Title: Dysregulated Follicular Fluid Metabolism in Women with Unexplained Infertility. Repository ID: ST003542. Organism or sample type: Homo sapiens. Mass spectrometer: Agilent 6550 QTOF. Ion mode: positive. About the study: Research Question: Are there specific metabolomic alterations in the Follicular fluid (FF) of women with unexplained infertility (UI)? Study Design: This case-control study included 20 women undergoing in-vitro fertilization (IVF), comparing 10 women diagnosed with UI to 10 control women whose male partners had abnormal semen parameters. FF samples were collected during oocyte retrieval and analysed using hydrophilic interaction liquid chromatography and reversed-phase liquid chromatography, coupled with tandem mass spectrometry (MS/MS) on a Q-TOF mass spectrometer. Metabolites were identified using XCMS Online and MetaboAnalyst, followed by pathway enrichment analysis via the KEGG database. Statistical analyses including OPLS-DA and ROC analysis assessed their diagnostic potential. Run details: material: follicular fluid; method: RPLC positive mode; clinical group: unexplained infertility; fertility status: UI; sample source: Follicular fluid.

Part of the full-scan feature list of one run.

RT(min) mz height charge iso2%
20.23 114.0628 5.6e2 - -
20.23 153.0618 4.8e2 - -
20.23 155.0401 3.4e2 - -
20.23 198.0544 3.1e2 - -
20.24 146.0687 4.9e2 - -
20.24 240.0815 3.8e2 - -
20.26 222.1118 7.3e2 - -
20.28 196.8619 3.2e2 - -
20.28 418.6601 3.2e2 - -
20.29 237.0625 4.7e2 - -
20.29 115.0861 3.9e2 - -
20.29 182.0150 3.3e2 - -
20.31 115.0744 4.9e2 - -
20.31 124.0755 4.7e2 - -
20.31 201.0744 4.7e2 - -
20.34 123.0431 6.3e2 - -
20.34 146.9942 6.1e2 - -
20.34 193.0829 5.8e2 - -
20.34 248.8053 3.7e2 - -
20.34 188.0700 3.6e2 - -
20.36 145.0382 6.2e2 - -
20.36 181.1208 4.2e2 - -
20.36 161.0384 4.0e2 - -
20.37 166.0493 5.0e2 - -
20.37 174.1117 4.8e2 - -
20.37 189.0658 3.9e2 - -
20.37 263.2352 3.5e2 - -
20.41 130.0854 4.4e2 - -
20.41 205.0456 3.5e2 - -
20.42 125.0971 8.0e2 - -
20.42 284.2929 5.1e2 - -
20.42 146.0912 4.1e2 - -
20.42 129.0677 3.7e2 - -
20.44 233.0771 4.5e2 - -
20.44 197.0786 4.3e2 - -
20.44 142.9822 4.0e2 - -
20.44 193.0477 3.5e2 - -
20.44 156.0330 2.8e2 - -
20.46 133.9758 5.8e2 - -
20.46 173.0584 5.2e2 - -
